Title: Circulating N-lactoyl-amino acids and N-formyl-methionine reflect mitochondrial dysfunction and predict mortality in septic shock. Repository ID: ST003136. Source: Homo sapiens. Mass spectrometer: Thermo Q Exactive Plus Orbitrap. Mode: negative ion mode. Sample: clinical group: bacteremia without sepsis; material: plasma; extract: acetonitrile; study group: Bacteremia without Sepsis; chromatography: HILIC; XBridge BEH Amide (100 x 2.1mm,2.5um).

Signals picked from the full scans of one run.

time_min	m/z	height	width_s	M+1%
2.71	148.983	4.4e4	12	-
2.73	140.047	3.4e5	11	-
2.73	130.011	1.1e5	16	-
2.73	98.967	9.8e4	9	-
2.73	209.068	8.9e4	12	-
2.73	166.027	6.7e4	21	-
2.73	212.981	6.6e4	12	-
2.73	558.305	5.6e4	10	-
2.73	484.283	5.5e4	10	-
2.73	122.037	5.4e4	21	-
2.73	194.906	4.4e4	7	-
2.75	197.007	5.1e5	16	-
2.75	203.027	1.7e5	16	-
2.75	221.999	1.2e5	15	-
2.75	218.989	1.0e5	15	-
2.75	221.067	8.9e4	13	-
2.75	117.013	8.2e4	12	-
2.75	511.302	7.1e4	11	-
2.75	199.061	7.0e4	34	-
2.75	345.094	5.4e4	12	-
2.75	310.015	4.9e4	13	-
2.75	211.056	4.7e4	7	-
2.75	308.187	4.7e4	15	-
2.77	293.055	8.5e5	9	10
2.77	269.151	7.1e5	20	15
2.77	128.035	5.4e5	24	-
2.77	257.078	4.5e5	11	14
2.77	125.036	2.2e5	10	-
2.77	227.087	2.0e5	16	-
2.77	167.066	1.9e5	18	-
2.77	203.042	1.3e5	9	-
2.77	260.064	8.7e4	9	-
2.77	233.104	7.9e4	10	-
2.77	317.099	6.1e4	10	-
2.77	147.978	4.7e4	13	-
2.77	371.105	4.2e4	5	-
2.79	165.092	7.7e5	23	-
2.79	127.001	1.9e5	32	-
2.79	117.051	1.8e5	12	-
2.79	196.048	1.2e5	11	-
2.79	144.967	7.2e4	12	-
2.79	210.088	6.4e4	12	-
2.79	215.990	5.5e4	13	-
2.79	153.042	3.8e4	5	-
2.81	200.017	5.6e5	16	5
2.81	320.074	1.6e5	7	-
2.81	300.039	1.4e5	24	-
2.81	199.038	1.1e5	10	-
2.81	368.208	6.3e4	23	-
2.83	143.108	7.7e5	21	9
2.83	99.009	6.3e5	22	-
2.83	163.061	1.4e5	11	-
2.83	227.054	1.0e5	16	-
2.83	117.098	9.6e4	18	-
2.83	436.136	9.1e4	5	-
2.83	251.077	6.2e4	12	-
2.83	263.029	5.3e4	9	-
2.83	116.973	5.0e4	12	-
2.83	157.051	4.7e4	21	-
2.85	117.059	1.8e5	22	-
2.85	155.071	1.4e5	26	-
2.85	117.061	7.1e4	21	-
2.85	151.996	4.5e4	15	-
2.85	506.265	4.5e4	20	-
2.87	129.019	5.7e5	7	-
2.87	169.012	2.9e5	24	-
2.87	172.022	1.7e5	22	-
2.87	125.024	1.0e5	26	-
2.87	90.022	9.6e4	9	-
2.87	178.042	9.0e4	5	-
2.87	421.184	7.6e4	16	-
2.87	132.020	4.5e4	35	-
2.89	220.094	2.0e5	24	38
2.89	288.049	9.4e4	11	-
2.89	223.082	7.6e4	9	-
2.89	349.242	7.4e4	17	-
2.89	291.059	7.1e4	11	-
2.89	230.064	6.0e4	13	-
2.89	379.091	5.4e4	6	-
2.89	611.206	4.6e4	15	-
2.89	340.069	4.4e4	15	-
2.91	95.025	1.6e5	51	-
2.91	151.003	1.3e5	11	-
2.91	178.043	1.1e5	16	-
2.91	217.089	6.2e4	6	-
2.91	104.026	4.0e4	25	-
2.91	130.041	4.0e4	27	-
2.91	357.110	3.9e4	12	-
2.93	352.066	3.6e5	13	-
2.93	91.030	2.9e5	23	-
2.93	239.042	2.2e5	11	-
2.93	242.052	2.0e5	10	-
2.93	705.281	1.5e5	11	40
2.93	145.025	8.9e4	22	-
2.93	727.263	8.1e4	10	48
2.93	191.108	7.4e4	19	-
2.93	276.998	7.3e4	9	-
2.93	150.999	6.3e4	12	-
2.93	280.069	5.7e4	15	-
2.93	173.057	5.3e4	11	-
2.93	120.057	5.3e4	26	-
2.93	100.012	4.4e4	20	-
2.95	261.024	5.5e5	11	9
2.95	269.089	2.2e5	10	-
2.95	117.052	1.4e5	10	-
2.95	150.019	7.7e4	13	-
2.95	152.043	7.6e4	12	-
2.95	199.058	6.4e4	16	-
2.95	119.068	4.9e4	22	-
2.95	371.022	3.9e4	9	-
2.97	208.985	4.1e5	16	-
2.97	600.341	3.3e5	11	32
2.97	304.056	3.2e5	12	-
2.97	264.034	3.2e5	10	-
2.97	84.009	2.0e5	62	-
2.97	108.020	1.5e5	16	-
2.97	431.132	1.3e5	10	-
2.97	622.322	1.1e5	11	51
2.97	297.059	6.6e4	15	-
2.97	435.040	5.7e4	5	-
2.97	283.006	5.1e4	12	-
2.97	280.008	4.8e4	7	-
2.97	324.095	4.6e4	5	-
2.97	370.135	4.6e4	12	-
2.97	229.081	4.3e4	10	-
2.97	816.576	3.9e4	21	-
2.97	162.049	3.8e4	21	-
2.97	362.078	3.8e4	9	-
2.99	250.951	3.3e5	13	-
2.99	236.043	1.8e5	15	-
2.99	338.074	1.4e5	17	-
2.99	210.982	1.3e5	17	-
2.99	236.004	1.3e5	15	-
2.99	341.015	1.2e5	9	-
2.99	235.008	6.9e4	13	-
2.99	179.048	6.1e4	16	-
2.99	149.082	5.0e4	7	-
2.99	291.071	5.0e4	11	-
2.99	407.045	4.6e4	9	-
2.99	255.037	4.5e4	15	-
2.99	111.009	4.4e4	21	-
2.99	239.060	4.2e4	27	-
2.99	344.659	4.0e4	15	-
2.99	75.767	3.9e4	11	-
3.01	173.008	7.8e5	15	5
3.01	284.089	7.7e5	11	14
3.01	333.084	4.0e5	11	15
3.01	233.029	1.8e5	12	-
3.01	341.110	1.4e5	11	-
3.01	347.024	1.0e5	9	-
3.01	247.014	6.9e4	13	-
3.01	281.089	5.7e4	10	-
3.01	123.056	5.0e4	30	-
3.01	143.021	4.8e4	22	-
3.01	263.618	4.7e4	9	-
3.01	383.000	4.3e4	6	-
3.01	374.048	4.2e4	12	-
3.01	94.005	4.1e4	28	-
3.01	368.040	4.0e4	11	-
3.04	73.030	4.9e5	7	-
3.04	156.991	2.9e5	108	-
3.04	151.088	2.6e5	12	-
3.04	343.053	2.0e5	15	-
3.04	149.047	1.5e5	10	-
3.04	255.011	1.1e5	9	-
3.04	548.230	7.7e4	10	-
3.04	355.066	7.1e4	9	-
3.04	356.175	6.1e4	11	-
3.04	188.982	6.0e4	15	-
3.04	353.070	5.4e4	12	-
3.04	330.060	4.9e4	10	-
3.06	313.079	1.0e5	15	-
3.06	213.001	8.4e4	15	-
3.08	260.054	7.2e4	10	-
3.10	94.981	6.0e5	7	-
3.10	161.046	4.5e5	35	-
3.10	329.056	3.9e5	16	-
3.10	91.030	2.9e5	18	-
3.10	124.002	2.6e5	30	-
3.10	97.041	2.1e5	117	-
3.10	157.013	2.1e5	5	-
3.10	177.040	2.1e5	14	-
3.10	200.033	2.0e5	8	-
3.10	460.217	7.4e4	14	-
3.10	135.056	6.2e4	27	-
3.10	181.010	5.6e4	5	-
3.10	233.155	4.6e4	26	-
3.10	204.971	4.3e4	5	-
3.12	192.990	2.4e5	11	-
3.12	236.010	1.9e5	5	-
3.12	344.208	1.7e5	12	26
3.12	240.197	1.1e5	10	-
3.12	159.102	9.5e4	19	-
3.12	106.041	9.2e4	31	-
3.12	158.119	4.7e4	8	-
3.14	422.121	1.7e5	6	-
3.14	395.096	1.5e5	6	-
3.14	239.009	1.4e5	5	-
3.14	284.187	8.7e4	11	-
3.14	194.987	6.9e4	5	-
